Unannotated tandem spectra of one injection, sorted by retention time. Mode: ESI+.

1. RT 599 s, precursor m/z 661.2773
```
196.1097 ; intensité 3
199.1099 ; intensité 3
222.1001 ; intensité 3
250.1586 ; intensité 6
257.0832 ; intensité 3
259.0981 ; intensité 4
281.0812 ; intensité 8
282.0795 ; intensité 4
403.1877 ; intensité 100
403.2814 ; intensité 65
404.1902 ; intensité 25
404.2866 ; intensité 16
658.4052 ; intensité 13
659.3989 ; intensité 4
```

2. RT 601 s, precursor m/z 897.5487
```
250.1602 ; intensité 13
251.1635 ; intensité 3
381.2078 ; intensité 3
403.1919 ; intensité 12
403.2831 ; intensité 100
404.1979 ; intensité 4
404.2888 ; intensité 23
415.1891 ; intensité 5
514.2321 ; intensité 4
516.2567 ; intensité 3
517.2567 ; intensité 95
517.3321 ; intensité 3
518.2579 ; intensité 30
654.2699 ; intensité 4
```

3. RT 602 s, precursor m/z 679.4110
```
107.0485 ; intensité 17
121.0294 ; intensité 37
166.0500 ; intensité 15
180.0798 ; intensité 10
181.0884 ; intensité 49
182.0921 ; intensité 9
196.1123 ; intensité 52
233.1186 ; intensité 10
238.1578 ; intensité 15
248.1440 ; intensité 18
252.1398 ; intensité 9
266.1545 ; intensité 35
661.4017 ; intensité 15
679.4105 ; intensité 100
```

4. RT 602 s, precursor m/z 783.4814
```
121.0274 ; intensité 8
166.0494 ; intensité 11
182.0942 ; intensité 4
250.1615 ; intensité 6
253.0904 ; intensité 7
259.0918 ; intensité 7
285.1111 ; intensité 7
396.2535 ; intensité 10
403.1903 ; intensité 74
403.2824 ; intensité 100
404.1936 ; intensité 17
404.2526 ; intensité 5
404.2866 ; intensité 25
405.2881 ; intensité 5
```

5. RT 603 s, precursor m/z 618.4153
```
168.0808 ; intensité 16
180.0812 ; intensité 12
181.0891 ; intensité 30
182.0929 ; intensité 9
183.1040 ; intensité 9
184.1113 ; intensité 12
196.1118 ; intensité 40
233.1180 ; intensité 12
236.1437 ; intensité 12
238.1589 ; intensité 17
248.1432 ; intensité 15
266.1544 ; intensité 100
267.1560 ; intensité 17
375.2512 ; intensité 11
```

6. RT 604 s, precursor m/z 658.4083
```
180.0803 ; intensité 3
181.0887 ; intensité 20
182.0936 ; intensité 3
196.1120 ; intensité 18
197.1152 ; intensité 3
214.1228 ; intensité 6
266.1540 ; intensité 6
284.1627 ; intensité 4
302.1763 ; intensité 4
306.1472 ; intensité 33
307.1505 ; intensité 6
375.2506 ; intensité 29
376.2538 ; intensité 6
658.4081 ; intensité 100
```

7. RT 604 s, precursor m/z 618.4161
```
168.0809 ; intensité 23
180.0831 ; intensité 15
181.0883 ; intensité 35
184.1114 ; intensité 12
196.1124 ; intensité 51
218.0948 ; intensité 13
226.1225 ; intensité 14
236.1430 ; intensité 19
238.1602 ; intensité 22
248.1402 ; intensité 14
266.1541 ; intensité 100
267.1590 ; intensité 22
326.1414 ; intensité 14
354.1296 ; intensité 25
```

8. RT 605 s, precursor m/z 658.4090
```
181.0884 ; intensité 29
182.0943 ; intensité 8
196.1129 ; intensité 23
214.1237 ; intensité 24
266.1539 ; intensité 16
284.1656 ; intensité 27
285.1703 ; intensité 9
302.1779 ; intensité 26
306.1478 ; intensité 32
351.1569 ; intensité 16
375.2503 ; intensité 26
419.2193 ; intensité 39
420.2260 ; intensité 8
658.4081 ; intensité 100
```

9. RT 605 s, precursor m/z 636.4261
```
121.0280 ; intensité 18
181.0883 ; intensité 37
182.0939 ; intensité 10
196.1124 ; intensité 78
197.1155 ; intensité 12
198.1285 ; intensité 10
224.1080 ; intensité 14
226.1247 ; intensité 12
238.1591 ; intensité 19
248.1444 ; intensité 12
266.1550 ; intensité 100
267.1575 ; intensité 18
284.1662 ; intensité 42
285.1667 ; intensité 10
```

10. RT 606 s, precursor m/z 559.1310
```
203.0727 ; intensité 4
223.0639 ; intensité 5
224.0729 ; intensité 5
225.0704 ; intensité 5
245.0851 ; intensité 4
250.1611 ; intensité 4
257.0823 ; intensité 4
268.9952 ; intensité 3
328.1598 ; intensité 3
331.2242 ; intensité 4
556.2974 ; intensité 3
557.3156 ; intensité 10
557.4460 ; intensité 5
559.1330 ; intensité 100
```

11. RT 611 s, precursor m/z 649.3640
```
105.0336 ; intensité 22
175.0393 ; intensité 2
181.0870 ; intensité 5
196.1130 ; intensité 5
254.1181 ; intensité 100
255.1232 ; intensité 13
266.1480 ; intensité 2
284.1642 ; intensité 2
314.1488 ; intensité 3
338.1039 ; intensité 2
339.1066 ; intensité 2
396.2593 ; intensité 7
397.2559 ; intensité 3
649.3694 ; intensité 4
```

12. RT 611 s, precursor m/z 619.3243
```
181.0894 ; intensité 5
196.1121 ; intensité 12
243.1021 ; intensité 5
248.1459 ; intensité 5
252.1743 ; intensité 5
257.0819 ; intensité 9
266.1539 ; intensité 22
290.1293 ; intensité 6
313.1420 ; intensité 12
354.1336 ; intensité 7
375.2521 ; intensité 31
376.2566 ; intensité 5
555.2336 ; intensité 5
619.3240 ; intensité 100
```

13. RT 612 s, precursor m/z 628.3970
```
181.0874 ; intensité 14
217.1265 ; intensité 9
229.0886 ; intensité 9
259.0967 ; intensité 8
275.0811 ; intensité 10
403.1904 ; intensité 9
405.2404 ; intensité 10
434.3065 ; intensité 15
506.3299 ; intensité 17
507.3338 ; intensité 14
526.3302 ; intensité 100
527.3372 ; intensité 51
625.2784 ; intensité 9
628.3951 ; intensité 91
```

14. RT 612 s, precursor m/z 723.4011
```
121.0278 ; intensité 23
181.0892 ; intensité 59
182.0920 ; intensité 12
196.1124 ; intensité 76
197.1209 ; intensité 8
233.0812 ; intensité 11
238.1574 ; intensité 7
240.1371 ; intensité 14
250.1601 ; intensité 8
465.3688 ; intensité 20
466.3740 ; intensité 7
492.2653 ; intensité 7
526.2813 ; intensité 12
723.4001 ; intensité 100
```

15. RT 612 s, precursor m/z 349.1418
```
121.0299 ; intensité 4
123.0577 ; intensité 4
128.1121 ; intensité 3
203.1789 ; intensité 3
204.0815 ; intensité 5
223.0710 ; intensité 3
225.0830 ; intensité 3
248.1407 ; intensité 3
271.2506 ; intensité 3
277.0359 ; intensité 3
312.1605 ; intensité 4
347.1581 ; intensité 3
347.2607 ; intensité 4
349.1452 ; intensité 100
```

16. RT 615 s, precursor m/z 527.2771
```
189.0554 ; intensité 3
196.1130 ; intensité 3
217.1200 ; intensité 3
265.0802 ; intensité 3
356.2462 ; intensité 11
356.7508 ; intensité 9
357.2515 ; intensité 5
365.1384 ; intensité 6
365.2512 ; intensité 2
425.2073 ; intensité 14
426.2142 ; intensité 7
524.3728 ; intensité 2
525.3551 ; intensité 13
527.2784 ; intensité 100
```

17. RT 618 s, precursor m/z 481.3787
```
183.0420 ; intensité 3
229.0917 ; intensité 1
250.1584 ; intensité 1
251.0686 ; intensité 20
252.0692 ; intensité 3
252.1709 ; intensité 1
269.0789 ; intensité 3
353.3086 ; intensité 3
354.3051 ; intensité 1
461.3032 ; intensité 1
463.3544 ; intensité 2
464.3589 ; intensité 1
479.3516 ; intensité 7
481.3775 ; intensité 100
```

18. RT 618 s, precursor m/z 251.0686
```
109.1012 ; intensité 11
111.1190 ; intensité 10
144.0860 ; intensité 12
170.1062 ; intensité 10
187.9901 ; intensité 14
190.8811 ; intensité 12
195.0724 ; intensité 13
195.1112 ; intensité 17
205.0884 ; intensité 16
220.1160 ; intensité 21
221.1118 ; intensité 12
222.1285 ; intensité 19
234.1303 ; intensité 26
251.0676 ; intensité 100
```

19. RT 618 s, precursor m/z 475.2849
```
203.0345 ; intensité 23
204.0344 ; intensité 7
217.0491 ; intensité 15
229.0907 ; intensité 11
245.0806 ; intensité 7
251.0700 ; intensité 12
259.0969 ; intensité 100
260.0979 ; intensité 29
271.0961 ; intensité 11
285.1123 ; intensité 15
301.1462 ; intensité 16
313.1424 ; intensité 31
314.1465 ; intensité 10
475.2825 ; intensité 46
```

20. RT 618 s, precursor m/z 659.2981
```
181.0888 ; intensité 15
196.1151 ; intensité 16
250.1609 ; intensité 25
265.0847 ; intensité 15
268.1640 ; intensité 14
284.1630 ; intensité 12
308.1628 ; intensité 39
313.1425 ; intensité 25
375.2484 ; intensité 41
403.1880 ; intensité 67
417.2121 ; intensité 56
418.2103 ; intensité 17
500.1753 ; intensité 14
659.2968 ; intensité 100
```

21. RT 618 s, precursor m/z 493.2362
```
123.0369 ; intensité 15
180.0926 ; intensité 18
198.1253 ; intensité 15
234.1301 ; intensité 18
243.1049 ; intensité 32
250.1604 ; intensité 35
252.1742 ; intensité 50
253.1802 ; intensité 18
257.0805 ; intensité 15
266.0840 ; intensité 22
335.1284 ; intensité 25
473.9857 ; intensité 16
491.3010 ; intensité 25
493.2316 ; intensité 100
```

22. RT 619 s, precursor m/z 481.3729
```
105.0712 ; intensité 1
189.0558 ; intensité 1
251.0679 ; intensité 13
252.0731 ; intensité 3
269.0796 ; intensité 3
353.3067 ; intensité 5
354.3089 ; intensité 1
463.3595 ; intensité 1
464.3774 ; intensité 1
478.2176 ; intensité 1
478.3321 ; intensité 1
479.2646 ; intensité 1
479.3545 ; intensité 4
481.3723 ; intensité 100
```

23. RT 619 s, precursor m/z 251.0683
```
93.0683 ; intensité 18
155.0001 ; intensité 20
167.9197 ; intensité 21
168.0806 ; intensité 25
179.0698 ; intensité 17
180.0851 ; intensité 32
181.0958 ; intensité 20
195.1035 ; intensité 22
196.1122 ; intensité 36
197.1288 ; intensité 26
234.1259 ; intensité 45
235.1339 ; intensité 65
236.1364 ; intensité 49
251.0703 ; intensité 100
```

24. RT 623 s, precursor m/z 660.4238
```
198.1277 ; intensité 31
243.1011 ; intensité 25
250.1602 ; intensité 29
259.0973 ; intensité 59
308.1649 ; intensité 35
313.1412 ; intensité 39
375.2496 ; intensité 70
376.2534 ; intensité 23
381.2075 ; intensité 18
403.1902 ; intensité 32
405.2413 ; intensité 76
406.2480 ; intensité 22
658.4115 ; intensité 30
660.4227 ; intensité 100
```

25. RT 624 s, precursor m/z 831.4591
```
184.0780 ; intensité 12
196.1123 ; intensité 8
250.1589 ; intensité 11
251.1653 ; intensité 5
252.1714 ; intensité 12
259.0965 ; intensité 17
405.2517 ; intensité 7
427.2244 ; intensité 100
428.2261 ; intensité 28
445.2359 ; intensité 25
446.2379 ; intensité 10
827.5016 ; intensité 5
828.4849 ; intensité 5
829.4855 ; intensité 5
```

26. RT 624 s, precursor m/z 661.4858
```
196.1121 ; intensité 4
227.0708 ; intensité 5
243.1014 ; intensité 6
252.1751 ; intensité 5
259.0973 ; intensité 25
313.1438 ; intensité 9
375.2496 ; intensité 4
381.2071 ; intensité 12
403.1934 ; intensité 6
405.2408 ; intensité 17
406.2432 ; intensité 10
658.4127 ; intensité 8
659.4223 ; intensité 6
661.4856 ; intensité 100
```

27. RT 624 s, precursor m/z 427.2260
```
95.0881 ; intensité 22
97.0994 ; intensité 21
109.0989 ; intensité 20
122.1045 ; intensité 17
127.1143 ; intensité 22
135.1154 ; intensité 26
145.1023 ; intensité 17
147.1163 ; intensité 14
173.1335 ; intensité 15
306.1039 ; intensité 14
325.2148 ; intensité 56
425.3460 ; intensité 25
425.3727 ; intensité 23
427.2242 ; intensité 100
```

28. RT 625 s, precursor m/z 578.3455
```
173.1318 ; intensité 18
188.0360 ; intensité 18
245.0823 ; intensité 57
251.0569 ; intensité 16
256.0956 ; intensité 59
289.1227 ; intensité 21
349.1417 ; intensité 100
350.1440 ; intensité 17
381.2063 ; intensité 40
418.2376 ; intensité 19
458.2718 ; intensité 28
476.2777 ; intensité 78
477.2767 ; intensité 43
578.3410 ; intensité 67
```

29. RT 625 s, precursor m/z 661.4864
```
181.0871 ; intensité 12
226.1243 ; intensité 8
252.1767 ; intensité 14
257.0773 ; intensité 12
259.0952 ; intensité 19
283.0986 ; intensité 10
313.1436 ; intensité 24
325.1427 ; intensité 8
335.1226 ; intensité 9
381.2071 ; intensité 62
405.2408 ; intensité 10
646.3514 ; intensité 17
659.4089 ; intensité 10
661.4855 ; intensité 100
```

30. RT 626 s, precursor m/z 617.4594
```
181.0880 ; intensité 3
196.1123 ; intensité 5
203.0697 ; intensité 2
245.0819 ; intensité 4
250.1616 ; intensité 3
258.0847 ; intensité 2
267.0662 ; intensité 2
313.1450 ; intensité 3
381.2068 ; intensité 6
382.2086 ; intensité 3
614.2416 ; intensité 3
615.3056 ; intensité 2
615.3865 ; intensité 3
617.4606 ; intensité 100
```

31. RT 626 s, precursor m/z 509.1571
```
81.0700 ; intensité 4
135.1160 ; intensité 4
189.0537 ; intensité 4
229.0853 ; intensité 7
251.0700 ; intensité 48
252.0694 ; intensité 5
269.0772 ; intensité 8
281.0788 ; intensité 100
282.0839 ; intensité 27
299.0893 ; intensité 28
377.2937 ; intensité 4
499.2609 ; intensité 4
507.1749 ; intensité 11
507.2593 ; intensité 5
```

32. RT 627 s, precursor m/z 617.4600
```
203.0683 ; intensité 5
243.1052 ; intensité 3
245.0814 ; intensité 5
250.1578 ; intensité 6
259.0947 ; intensité 3
269.1704 ; intensité 4
284.1252 ; intensité 3
286.0745 ; intensité 4
313.1423 ; intensité 7
381.2105 ; intensité 5
614.2323 ; intensité 5
614.3143 ; intensité 6
615.3318 ; intensité 4
617.4606 ; intensité 100
```

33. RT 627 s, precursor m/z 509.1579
```
207.0990 ; intensité 6
235.1381 ; intensité 6
238.1587 ; intensité 7
251.0694 ; intensité 24
252.0690 ; intensité 10
257.0765 ; intensité 7
265.0850 ; intensité 7
269.0830 ; intensité 15
281.0794 ; intensité 100
299.0849 ; intensité 10
300.0959 ; intensité 7
313.1438 ; intensité 6
506.3184 ; intensité 6
507.3687 ; intensité 7
```

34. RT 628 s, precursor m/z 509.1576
```
181.0897 ; intensité 9
251.0697 ; intensité 55
252.0654 ; intensité 6
252.1813 ; intensité 6
265.0875 ; intensité 7
266.1548 ; intensité 5
269.0818 ; intensité 6
281.0795 ; intensité 100
282.0881 ; intensité 9
286.1830 ; intensité 5
299.0889 ; intensité 16
313.1435 ; intensité 7
507.1837 ; intensité 10
507.2713 ; intensité 7
```

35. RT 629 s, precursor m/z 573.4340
```
119.0838 ; intensité 10
121.0291 ; intensité 30
161.1332 ; intensité 14
166.0495 ; intensité 65
232.0978 ; intensité 9
243.1725 ; intensité 17
263.1389 ; intensité 9
328.1834 ; intensité 11
345.2423 ; intensité 52
346.2495 ; intensité 13
349.1447 ; intensité 45
396.2538 ; intensité 83
397.2662 ; intensité 19
573.4382 ; intensité 100
```

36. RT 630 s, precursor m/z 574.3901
```
121.0281 ; intensité 40
150.0539 ; intensité 16
161.1309 ; intensité 9
166.0502 ; intensité 69
167.0506 ; intensité 5
243.1720 ; intensité 9
328.1872 ; intensité 15
345.2381 ; intensité 12
346.2379 ; intensité 6
349.1385 ; intensité 10
396.2542 ; intensité 100
397.2604 ; intensité 40
556.3837 ; intensité 9
574.3904 ; intensité 43
```

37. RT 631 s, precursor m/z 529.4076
```
119.0901 ; intensité 9
161.1326 ; intensité 15
195.1061 ; intensité 9
250.1597 ; intensité 46
257.0811 ; intensité 14
259.1035 ; intensité 10
271.0956 ; intensité 15
313.1441 ; intensité 53
393.2597 ; intensité 52
394.2794 ; intensité 16
461.2761 ; intensité 14
527.2393 ; intensité 12
527.2806 ; intensité 10
529.4072 ; intensité 100
```

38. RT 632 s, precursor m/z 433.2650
```
151.0755 ; intensité 42
152.0802 ; intensité 5
184.1105 ; intensité 17
191.1063 ; intensité 5
218.0949 ; intensité 8
220.1110 ; intensité 11
234.1277 ; intensité 17
235.1347 ; intensité 16
236.1449 ; intensité 5
250.1595 ; intensité 100
251.1640 ; intensité 15
316.2025 ; intensité 7
377.2080 ; intensité 5
433.2643 ; intensité 24
```

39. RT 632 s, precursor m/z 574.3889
```
95.0870 ; intensité 11
121.0298 ; intensité 37
121.1021 ; intensité 10
125.0568 ; intensité 13
161.1313 ; intensité 18
166.0495 ; intensité 68
243.1733 ; intensité 33
328.1934 ; intensité 11
345.2401 ; intensité 100
346.2431 ; intensité 22
349.1437 ; intensité 45
396.2525 ; intensité 95
397.2558 ; intensité 28
574.3903 ; intensité 39
```

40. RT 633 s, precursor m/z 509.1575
```
177.0535 ; intensité 7
178.0600 ; intensité 8
196.1156 ; intensité 8
251.0707 ; intensité 49
252.0733 ; intensité 8
252.1791 ; intensité 17
269.0797 ; intensité 13
270.0846 ; intensité 9
281.0786 ; intensité 100
282.0823 ; intensité 10
299.0933 ; intensité 23
507.1740 ; intensité 19
507.2512 ; intensité 10
507.2915 ; intensité 7
```

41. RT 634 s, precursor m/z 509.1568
```
101.0635 ; intensité 5
147.1172 ; intensité 5
177.0552 ; intensité 5
236.9976 ; intensité 5
251.0695 ; intensité 46
252.1755 ; intensité 20
269.0766 ; intensité 9
281.0808 ; intensité 100
282.0825 ; intensité 7
299.0857 ; intensité 10
300.0963 ; intensité 7
507.1807 ; intensité 19
507.2642 ; intensité 6
507.3428 ; intensité 5
```

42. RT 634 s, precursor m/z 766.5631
```
159.1188 ; intensité 10
161.1293 ; intensité 15
234.1263 ; intensité 9
250.1632 ; intensité 12
251.0640 ; intensité 10
252.1782 ; intensité 49
259.0961 ; intensité 10
313.1499 ; intensité 13
327.1593 ; intensité 33
328.1702 ; intensité 11
440.2668 ; intensité 12
604.4163 ; intensité 32
763.3336 ; intensité 9
766.5617 ; intensité 100
```

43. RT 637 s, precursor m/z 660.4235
```
180.0807 ; intensité 3
181.0879 ; intensité 17
196.1124 ; intensité 22
197.1147 ; intensité 5
228.1370 ; intensité 3
238.1615 ; intensité 4
266.1562 ; intensité 4
306.1472 ; intensité 41
307.1505 ; intensité 6
377.2660 ; intensité 15
378.2728 ; intensité 3
405.3009 ; intensité 4
500.1650 ; intensité 9
660.4232 ; intensité 100
```

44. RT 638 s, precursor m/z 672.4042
```
119.0867 ; intensité 5
159.1176 ; intensité 5
177.1287 ; intensité 5
212.1463 ; intensité 3
252.1746 ; intensité 3
346.2154 ; intensité 11
349.1399 ; intensité 5
374.2459 ; intensité 5
376.2615 ; intensité 4
428.3010 ; intensité 4
430.3104 ; intensité 100
431.3137 ; intensité 38
432.3195 ; intensité 5
672.4005 ; intensité 22
```

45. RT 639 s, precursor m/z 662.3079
```
121.0302 ; intensité 7
188.0331 ; intensité 10
196.1126 ; intensité 7
212.0061 ; intensité 7
228.1347 ; intensité 14
268.0750 ; intensité 7
313.1492 ; intensité 10
405.2970 ; intensité 100
406.3003 ; intensité 21
416.1033 ; intensité 7
500.1727 ; intensité 48
501.1729 ; intensité 12
660.4260 ; intensité 33
662.3124 ; intensité 67
```

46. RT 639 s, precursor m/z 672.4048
```
159.1166 ; intensité 7
161.1316 ; intensité 6
196.1079 ; intensité 5
297.1154 ; intensité 9
311.1278 ; intensité 6
313.1480 ; intensité 8
314.1517 ; intensité 5
346.2143 ; intensité 6
349.1423 ; intensité 7
428.2951 ; intensité 16
430.3117 ; intensité 100
431.3169 ; intensité 32
432.3171 ; intensité 9
672.4061 ; intensité 19
```

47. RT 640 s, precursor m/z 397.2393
```
99.0626 ; intensité 4
151.0905 ; intensité 4
163.1512 ; intensité 4
166.0494 ; intensité 13
167.0545 ; intensité 4
209.0761 ; intensité 4
218.1114 ; intensité 4
223.0973 ; intensité 4
349.6844 ; intensité 4
395.1653 ; intensité 5
395.2220 ; intensité 5
395.2574 ; intensité 4
395.3109 ; intensité 4
397.2385 ; intensité 100
```

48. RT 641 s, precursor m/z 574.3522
```
81.0316 ; intensité 15
243.1693 ; intensité 17
251.1099 ; intensité 18
265.0826 ; intensité 72
267.0982 ; intensité 20
279.1031 ; intensité 27
317.1179 ; intensité 28
333.1131 ; intensité 17
335.1310 ; intensité 15
345.2419 ; intensité 37
349.1429 ; intensité 23
539.3160 ; intensité 100
540.3179 ; intensité 23
556.4568 ; intensité 26
```

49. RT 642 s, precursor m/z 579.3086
```
265.0840 ; intensité 12
266.0877 ; intensité 2
337.2156 ; intensité 1
349.1431 ; intensité 1
579.3090 ; intensité 100
```

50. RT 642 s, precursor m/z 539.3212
```
121.0289 ; intensité 45
244.0555 ; intensité 9
250.1531 ; intensité 14
252.1714 ; intensité 17
272.0579 ; intensité 13
281.0788 ; intensité 100
282.0864 ; intensité 20
299.0880 ; intensité 23
335.1280 ; intensité 12
337.1032 ; intensité 25
495.2432 ; intensité 29
521.2927 ; intensité 11
537.3796 ; intensité 9
539.3209 ; intensité 9
```

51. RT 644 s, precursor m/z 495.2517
```
165.0572 ; intensité 3
166.0545 ; intensité 4
187.0370 ; intensité 3
250.1577 ; intensité 4
257.0914 ; intensité 4
265.1000 ; intensité 6
267.1047 ; intensité 5
297.1357 ; intensité 4
335.1242 ; intensité 25
336.1329 ; intensité 5
363.7901 ; intensité 5
367.3248 ; intensité 15
493.3665 ; intensité 9
495.2530 ; intensité 100
```

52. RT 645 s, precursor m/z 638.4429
```
168.0824 ; intensité 16
180.0832 ; intensité 11
181.0880 ; intensité 78
183.1035 ; intensité 11
195.1020 ; intensité 9
196.1112 ; intensité 100
197.1161 ; intensité 28
224.1064 ; intensité 10
248.1462 ; intensité 16
250.1663 ; intensité 10
252.1766 ; intensité 12
266.1534 ; intensité 83
267.1563 ; intensité 17
284.1642 ; intensité 30
```

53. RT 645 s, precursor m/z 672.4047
```
119.0866 ; intensité 6
161.1337 ; intensité 7
177.1255 ; intensité 4
288.1744 ; intensité 3
300.1667 ; intensité 3
345.2404 ; intensité 3
346.2148 ; intensité 9
349.1411 ; intensité 9
428.2930 ; intensité 4
430.3119 ; intensité 100
431.3138 ; intensité 36
432.3134 ; intensité 4
669.2953 ; intensité 4
672.4030 ; intensité 25
```

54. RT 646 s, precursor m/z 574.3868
```
121.0291 ; intensité 37
125.0575 ; intensité 17
166.0518 ; intensité 48
251.0688 ; intensité 17
265.0849 ; intensité 24
328.1844 ; intensité 17
345.2420 ; intensité 72
346.2423 ; intensité 21
349.1411 ; intensité 62
396.2505 ; intensité 100
397.2635 ; intensité 24
539.3068 ; intensité 17
572.3902 ; intensité 15
574.3937 ; intensité 32
```

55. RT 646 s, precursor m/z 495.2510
```
137.0547 ; intensité 2
175.0431 ; intensité 2
250.1578 ; intensité 1
265.0853 ; intensité 2
274.1437 ; intensité 1
311.1492 ; intensité 1
335.1258 ; intensité 32
336.1341 ; intensité 8
337.1375 ; intensité 2
367.3194 ; intensité 3
493.1819 ; intensité 1
493.2691 ; intensité 2
493.3526 ; intensité 4
495.2523 ; intensité 100
```

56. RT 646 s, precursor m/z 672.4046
```
119.0850 ; intensité 9
181.0862 ; intensité 7
208.1104 ; intensité 9
229.0856 ; intensité 4
235.1357 ; intensité 5
259.0973 ; intensité 6
288.0886 ; intensité 4
346.2173 ; intensité 12
349.1411 ; intensité 13
430.3112 ; intensité 100
431.3164 ; intensité 42
432.3156 ; intensité 9
669.3491 ; intensité 5
672.4000 ; intensité 21
```

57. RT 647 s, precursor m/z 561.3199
```
121.0291 ; intensité 10
181.0896 ; intensité 14
196.1140 ; intensité 17
203.0339 ; intensité 10
250.1581 ; intensité 12
252.1753 ; intensité 58
259.0958 ; intensité 13
269.0819 ; intensité 12
306.1471 ; intensité 14
325.1476 ; intensité 11
381.2065 ; intensité 100
382.2118 ; intensité 20
559.3408 ; intensité 11
561.3198 ; intensité 73
```

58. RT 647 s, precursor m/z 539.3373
```
121.0288 ; intensité 100
122.0326 ; intensité 10
181.0888 ; intensité 4
189.0904 ; intensité 14
196.1118 ; intensité 10
266.1549 ; intensité 13
267.1549 ; intensité 4
281.0781 ; intensité 28
335.1267 ; intensité 37
336.1303 ; intensité 12
337.1313 ; intensité 4
495.2500 ; intensité 89
496.2550 ; intensité 54
497.2592 ; intensité 12
```

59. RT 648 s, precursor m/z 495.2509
```
335.1263 ; intensité 33
336.1295 ; intensité 7
337.1331 ; intensité 1
495.2514 ; intensité 100
```

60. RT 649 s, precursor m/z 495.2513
```
335.1266 ; intensité 27
336.1313 ; intensité 6
337.1334 ; intensité 1
495.2513 ; intensité 100
```

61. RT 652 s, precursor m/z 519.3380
```
168.0780 ; intensité 6
181.0872 ; intensité 14
196.1112 ; intensité 23
234.1271 ; intensité 6
237.1526 ; intensité 5
250.1582 ; intensité 5
251.1589 ; intensité 6
252.1763 ; intensité 100
253.1802 ; intensité 35
259.0970 ; intensité 32
261.1088 ; intensité 6
268.1690 ; intensité 11
417.2436 ; intensité 9
517.3876 ; intensité 7
```

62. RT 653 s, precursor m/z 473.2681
```
161.1347 ; intensité 5
203.0346 ; intensité 7
215.0364 ; intensité 7
229.0853 ; intensité 4
245.0811 ; intensité 4
257.0806 ; intensité 26
259.0963 ; intensité 9
271.0970 ; intensité 12
313.1443 ; intensité 100
314.1484 ; intensité 21
315.1518 ; intensité 4
417.2084 ; intensité 12
471.2507 ; intensité 35
473.2683 ; intensité 35
```

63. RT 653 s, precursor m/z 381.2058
```
201.0539 ; intensité 7
202.0560 ; intensité 7
215.0353 ; intensité 11
215.0725 ; intensité 6
217.0484 ; intensité 14
229.0846 ; intensité 15
245.0821 ; intensité 8
255.0973 ; intensité 12
257.0819 ; intensité 44
259.0966 ; intensité 7
271.0982 ; intensité 22
313.1432 ; intensité 100
314.1479 ; intensité 26
381.2081 ; intensité 51
```

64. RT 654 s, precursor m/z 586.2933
```
161.1330 ; intensité 2
181.0904 ; intensité 2
195.1026 ; intensité 1
243.1082 ; intensité 1
250.2636 ; intensité 1
327.1584 ; intensité 2
340.1230 ; intensité 2
403.1878 ; intensité 47
404.1950 ; intensité 14
405.1966 ; intensité 3
583.2772 ; intensité 1
583.3138 ; intensité 2
584.3196 ; intensité 2
586.2934 ; intensité 100
```

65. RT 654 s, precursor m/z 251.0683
```
123.0417 ; intensité 21
138.9697 ; intensité 17
170.0986 ; intensité 22
180.0812 ; intensité 14
188.1400 ; intensité 21
192.0750 ; intensité 19
196.1136 ; intensité 57
217.0911 ; intensité 20
234.1283 ; intensité 100
235.1349 ; intensité 21
236.1382 ; intensité 23
249.1211 ; intensité 15
249.1622 ; intensité 19
251.0710 ; intensité 97
```

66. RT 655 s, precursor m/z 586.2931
```
196.1100 ; intensité 2
211.0735 ; intensité 2
239.0719 ; intensité 3
249.1033 ; intensité 2
259.0912 ; intensité 3
297.1093 ; intensité 2
341.1224 ; intensité 2
403.1900 ; intensité 29
404.1886 ; intensité 8
405.2002 ; intensité 3
583.3196 ; intensité 5
583.4352 ; intensité 2
584.3536 ; intensité 2
586.2922 ; intensité 100
```

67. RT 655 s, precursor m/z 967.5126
```
335.1266 ; intensité 48
336.1299 ; intensité 13
495.2510 ; intensité 100
496.2545 ; intensité 30
497.2614 ; intensité 12
498.2692 ; intensité 3
967.5092 ; intensité 2
```

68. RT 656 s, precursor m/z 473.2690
```
161.1333 ; intensité 5
215.0347 ; intensité 5
245.0817 ; intensité 7
257.0811 ; intensité 17
258.0862 ; intensité 4
259.0962 ; intensité 12
271.0994 ; intensité 8
313.1440 ; intensité 100
314.1461 ; intensité 22
335.1240 ; intensité 4
417.2057 ; intensité 11
419.2197 ; intensité 4
471.2503 ; intensité 46
473.2690 ; intensité 34
```

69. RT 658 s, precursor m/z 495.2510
```
121.1002 ; intensité 8
210.1392 ; intensité 8
265.0807 ; intensité 10
267.0947 ; intensité 13
277.1510 ; intensité 10
295.1541 ; intensité 8
313.1474 ; intensité 12
335.1259 ; intensité 62
336.1275 ; intensité 24
367.3180 ; intensité 8
485.1627 ; intensité 9
492.2698 ; intensité 9
493.3190 ; intensité 8
495.2526 ; intensité 100
```

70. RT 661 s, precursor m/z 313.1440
```
123.0417 ; intensité 11
173.0565 ; intensité 8
201.0571 ; intensité 12
202.0894 ; intensité 7
216.0727 ; intensité 12
243.0676 ; intensité 26
243.1052 ; intensité 9
257.0800 ; intensité 31
258.1000 ; intensité 7
259.0931 ; intensité 8
297.1205 ; intensité 9
311.1470 ; intensité 17
311.3113 ; intensité 9
313.1428 ; intensité 100
```

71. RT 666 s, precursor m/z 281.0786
```
83.0403 ; intensité 12
95.0836 ; intensité 16
123.1168 ; intensité 15
143.1017 ; intensité 8
155.1034 ; intensité 13
157.1379 ; intensité 7
161.1259 ; intensité 10
199.0627 ; intensité 14
202.0836 ; intensité 17
212.1866 ; intensité 8
224.9700 ; intensité 12
281.0746 ; intensité 100
```

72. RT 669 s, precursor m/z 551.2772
```
121.1083 ; intensité 6
225.0870 ; intensité 5
250.1644 ; intensité 7
252.1751 ; intensité 14
257.0844 ; intensité 8
259.0988 ; intensité 9
313.1482 ; intensité 8
314.1381 ; intensité 5
320.2407 ; intensité 5
335.1262 ; intensité 26
336.1263 ; intensité 8
375.2602 ; intensité 6
549.4090 ; intensité 7
551.2769 ; intensité 100
```

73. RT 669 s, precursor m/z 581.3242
```
123.0434 ; intensité 1
235.1356 ; intensité 1
259.0962 ; intensité 1
265.0845 ; intensité 11
266.0883 ; intensité 2
327.1602 ; intensité 2
339.2335 ; intensité 1
349.1271 ; intensité 1
350.1457 ; intensité 1
512.2560 ; intensité 1
513.2559 ; intensité 1
579.2045 ; intensité 1
579.3041 ; intensité 1
581.3237 ; intensité 100
```

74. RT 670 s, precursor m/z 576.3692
```
125.0579 ; intensité 17
265.0848 ; intensité 69
279.1027 ; intensité 41
280.1057 ; intensité 16
333.1042 ; intensité 11
343.1344 ; intensité 11
345.2365 ; intensité 23
349.1423 ; intensité 26
371.1652 ; intensité 11
541.3351 ; intensité 100
542.3346 ; intensité 46
543.3392 ; intensité 13
559.3425 ; intensité 17
574.3914 ; intensité 16
```

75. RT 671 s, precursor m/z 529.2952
```
173.0625 ; intensité 5
201.0540 ; intensité 6
243.1065 ; intensité 5
250.1611 ; intensité 4
257.0806 ; intensité 18
258.0869 ; intensité 5
259.0963 ; intensité 7
271.1012 ; intensité 7
313.1439 ; intensité 100
314.1489 ; intensité 22
473.2407 ; intensité 12
474.2377 ; intensité 5
527.2417 ; intensité 5
529.2930 ; intensité 20
```

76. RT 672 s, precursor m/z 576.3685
```
189.0547 ; intensité 24
265.0833 ; intensité 92
279.1034 ; intensité 27
293.1252 ; intensité 17
317.1198 ; intensité 16
328.1884 ; intensité 38
349.1417 ; intensité 24
381.2064 ; intensité 25
382.2085 ; intensité 21
541.3340 ; intensité 100
542.3330 ; intensité 34
559.3434 ; intensité 24
560.3376 ; intensité 19
574.3931 ; intensité 45
```

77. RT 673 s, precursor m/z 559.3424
```
189.0551 ; intensité 25
203.0356 ; intensité 36
257.0843 ; intensité 16
279.0991 ; intensité 45
305.1171 ; intensité 32
317.1216 ; intensité 23
321.1134 ; intensité 26
333.1133 ; intensité 21
335.1278 ; intensité 17
523.3259 ; intensité 17
541.3309 ; intensité 100
542.3356 ; intensité 46
557.4365 ; intensité 23
559.3385 ; intensité 62
```

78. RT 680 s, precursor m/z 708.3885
```
121.0292 ; intensité 4
150.0538 ; intensité 9
161.1336 ; intensité 5
163.1499 ; intensité 9
166.0506 ; intensité 62
167.0515 ; intensité 4
234.1100 ; intensité 5
313.1476 ; intensité 4
328.1905 ; intensité 12
329.1915 ; intensité 3
396.2533 ; intensité 100
397.2592 ; intensité 33
398.2610 ; intensité 4
706.4677 ; intensité 4
```

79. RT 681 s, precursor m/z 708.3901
```
121.0274 ; intensité 10
134.0578 ; intensité 8
150.0599 ; intensité 7
166.0496 ; intensité 71
167.0554 ; intensité 8
228.0989 ; intensité 11
327.1527 ; intensité 8
328.1915 ; intensité 11
396.2532 ; intensité 100
397.2546 ; intensité 12
398.2604 ; intensité 12
705.3961 ; intensité 9
705.4913 ; intensité 9
706.4713 ; intensité 11
```

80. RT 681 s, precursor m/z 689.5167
```
85.0636 ; intensité 1
121.0322 ; intensité 1
137.1317 ; intensité 1
229.0868 ; intensité 16
230.0904 ; intensité 1
280.2611 ; intensité 1
340.1183 ; intensité 2
349.1332 ; intensité 2
463.3583 ; intensité 1
686.3972 ; intensité 1
686.4894 ; intensité 1
687.3412 ; intensité 2
687.4686 ; intensité 3
689.5186 ; intensité 100
```

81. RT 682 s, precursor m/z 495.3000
```
123.0419 ; intensité 9
183.0430 ; intensité 11
220.1095 ; intensité 10
234.1275 ; intensité 14
236.1360 ; intensité 7
250.1597 ; intensité 42
258.0933 ; intensité 6
267.1079 ; intensité 8
335.1191 ; intensité 15
463.1203 ; intensité 9
479.2513 ; intensité 11
493.3058 ; intensité 8
493.3935 ; intensité 6
495.3004 ; intensité 100
```

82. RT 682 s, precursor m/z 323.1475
```
169.0653 ; intensité 8
183.0802 ; intensité 6
211.0758 ; intensité 11
241.0472 ; intensité 19
255.0662 ; intensité 7
256.0721 ; intensité 9
271.1024 ; intensité 11
281.0799 ; intensité 71
282.0847 ; intensité 10
294.0803 ; intensité 9
297.1128 ; intensité 15
299.0897 ; intensité 12
321.1294 ; intensité 12
323.1468 ; intensité 100
```

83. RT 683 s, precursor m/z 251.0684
```
163.1126 ; intensité 7
181.0865 ; intensité 12
185.1117 ; intensité 8
195.0642 ; intensité 8
196.1130 ; intensité 33
197.1143 ; intensité 11
218.8543 ; intensité 8
220.1105 ; intensité 30
221.1181 ; intensité 8
229.1386 ; intensité 11
234.1273 ; intensité 47
235.1320 ; intensité 35
235.2973 ; intensité 9
251.0679 ; intensité 100
```

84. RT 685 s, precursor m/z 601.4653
```
83.0518 ; intensité 2
125.0566 ; intensité 2
135.1207 ; intensité 2
147.0451 ; intensité 2
159.1160 ; intensité 2
181.0873 ; intensité 2
257.0854 ; intensité 2
313.1447 ; intensité 4
345.2442 ; intensité 4
381.2129 ; intensité 2
521.4020 ; intensité 2
598.4501 ; intensité 12
599.4575 ; intensité 8
601.4661 ; intensité 100
```

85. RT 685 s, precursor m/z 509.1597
```
163.0695 ; intensité 6
213.0520 ; intensité 4
243.0675 ; intensité 4
251.0683 ; intensité 43
252.0680 ; intensité 6
263.1589 ; intensité 4
265.0839 ; intensité 6
269.0736 ; intensité 5
279.1288 ; intensité 4
281.0782 ; intensité 100
282.0828 ; intensité 18
299.0883 ; intensité 20
393.6711 ; intensité 5
507.1882 ; intensité 5
```

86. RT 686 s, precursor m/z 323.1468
```
183.0829 ; intensité 9
217.0488 ; intensité 12
227.0696 ; intensité 10
229.0470 ; intensité 10
239.0647 ; intensité 20
241.0537 ; intensité 17
255.0610 ; intensité 9
271.0988 ; intensité 24
281.0799 ; intensité 77
294.0782 ; intensité 24
297.1116 ; intensité 13
299.0871 ; intensité 10
311.1266 ; intensité 12
323.1473 ; intensité 100
```

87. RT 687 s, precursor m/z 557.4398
```
81.0670 ; intensité 2
105.0690 ; intensité 2
161.1296 ; intensité 2
166.0486 ; intensité 1
241.0906 ; intensité 1
276.1021 ; intensité 1
277.1383 ; intensité 2
313.1501 ; intensité 2
377.2697 ; intensité 2
381.2089 ; intensité 6
396.2489 ; intensité 4
397.2579 ; intensité 1
555.2589 ; intensité 2
557.4385 ; intensité 100
```

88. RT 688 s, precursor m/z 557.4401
```
81.0705 ; intensité 4
121.0338 ; intensité 2
161.1320 ; intensité 6
163.1476 ; intensité 3
166.0512 ; intensité 3
252.1730 ; intensité 3
327.1597 ; intensité 3
377.2657 ; intensité 4
381.2070 ; intensité 15
396.2526 ; intensité 5
397.2612 ; intensité 3
555.2615 ; intensité 3
555.4031 ; intensité 2
557.4401 ; intensité 100
```

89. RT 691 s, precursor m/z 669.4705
```
121.0280 ; intensité 4
243.1685 ; intensité 4
259.0882 ; intensité 6
272.0509 ; intensité 3
282.2774 ; intensité 4
291.1613 ; intensité 4
333.2047 ; intensité 14
335.1228 ; intensité 6
345.2468 ; intensité 8
349.1405 ; intensité 8
389.2328 ; intensité 10
667.3621 ; intensité 13
667.4483 ; intensité 4
669.4695 ; intensité 100
```

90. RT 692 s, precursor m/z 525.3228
```
79.0542 ; intensité 1
175.0396 ; intensité 2
203.0713 ; intensité 1
223.0955 ; intensité 1
229.0928 ; intensité 1
252.1766 ; intensité 1
265.0883 ; intensité 2
270.3306 ; intensité 1
281.0872 ; intensité 2
428.4360 ; intensité 1
509.3291 ; intensité 1
523.3051 ; intensité 2
523.3703 ; intensité 2
525.3226 ; intensité 100
```

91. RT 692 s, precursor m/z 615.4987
```
119.0854 ; intensité 100
123.0419 ; intensité 61
135.1166 ; intensité 77
137.0599 ; intensité 56
250.1593 ; intensité 76
261.2271 ; intensité 88
293.3055 ; intensité 57
295.1230 ; intensité 66
336.2508 ; intensité 78
337.2749 ; intensité 96
396.2550 ; intensité 60
436.2712 ; intensité 56
613.3074 ; intensité 91
613.3942 ; intensité 56
```

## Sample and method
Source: Citrus sinensis
Instrument: maXis 4G
Preparation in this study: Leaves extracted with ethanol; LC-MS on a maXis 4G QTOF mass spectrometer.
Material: leaf
Extract: ethanol
Method: maXis 4G LC-MS
Project: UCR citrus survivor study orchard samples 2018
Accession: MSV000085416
